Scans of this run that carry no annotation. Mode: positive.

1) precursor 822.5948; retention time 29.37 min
291.2311 (13), 357.1435 (11), 423.3000 (27), 424.2959 (10), 461.3437 (12), 479.3365 (15), 613.4131 (20), 614.4293 (23), 806.5526 (14), 822.5972 (100)

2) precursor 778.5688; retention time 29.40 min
282.2693 (5), 291.2165 (6), 443.2601 (8), 569.4033 (36), 570.3982 (8), 628.4338 (6), 659.4644 (13), 761.5423 (18), 762.5120 (5), 778.5653 (100)

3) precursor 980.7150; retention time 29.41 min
119.0941 (27), 133.1109 (18), 135.1004 (22), 283.2630 (20), 291.1930 (19), 357.1440 (94), 657.3967 (19), 671.4609 (26), 689.2152 (19), 980.7020 (100)

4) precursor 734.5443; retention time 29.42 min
453.3641 (10), 525.3690 (20), 583.4304 (12), 615.4337 (14), 634.4619 (25), 635.4548 (12), 717.5125 (14), 732.5557 (11), 732.8146 (9), 734.5384 (100)

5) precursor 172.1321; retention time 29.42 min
74.2039 (8), 93.2923 (13), 107.0874 (31), 109.1040 (100), 110.1017 (31)

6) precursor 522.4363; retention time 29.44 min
145.1234 (20), 270.0748 (84), 271.0715 (19), 288.0868 (100), 289.0822 (15), 300.0822 (20), 330.1296 (17), 344.0770 (18), 404.1390 (16), 520.1760 (67)

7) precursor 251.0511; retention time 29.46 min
65.0185 (46), 105.0669 (48), 113.0089 (100), 130.0379 (42), 131.0510 (39), 153.0914 (8), 205.0691 (27)

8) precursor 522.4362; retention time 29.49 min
145.1220 (48), 270.0737 (66), 271.0727 (7), 288.0836 (100), 289.0870 (13), 300.0775 (10), 330.1343 (10), 344.0787 (19), 404.1313 (16), 520.1815 (75)

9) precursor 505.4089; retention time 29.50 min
109.0993 (67), 117.0583 (79), 119.0865 (91), 297.1259 (72), 364.2511 (71), 457.2798 (62), 473.3211 (82), 489.2690 (85), 502.4739 (62), 503.2011 (100)

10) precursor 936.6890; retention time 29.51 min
292.0539 (67), 357.2501 (61), 425.2178 (69), 439.4330 (72), 499.2768 (63), 527.3885 (56), 553.3893 (69), 692.3095 (100), 763.3880 (56), 921.6547 (99)

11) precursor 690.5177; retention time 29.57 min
291.2389 (13), 335.1643 (25), 335.2545 (15), 355.2113 (21), 357.1460 (34), 358.1495 (22), 481.3498 (21), 539.3789 (15), 673.4902 (26), 690.5133 (100)

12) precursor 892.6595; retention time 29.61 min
270.0411 (11), 287.1932 (4), 357.1406 (5), 497.8599 (4), 505.4193 (100), 506.4291 (23), 507.2185 (4), 877.5892 (8)

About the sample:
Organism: Bacteria (unidentified marine isolate)
Mass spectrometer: micrOTOF-Q II
Study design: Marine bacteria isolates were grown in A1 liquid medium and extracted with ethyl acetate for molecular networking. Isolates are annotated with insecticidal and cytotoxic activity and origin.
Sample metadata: medium: A1 liquid medium; method: C18 reverse phase, ESI positive, micrOTOF-Q II; extract: ethyl acetate; material: bacterial culture extract; insecticidal activity class: C
Study: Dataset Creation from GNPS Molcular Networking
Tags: Marine, Bacteria
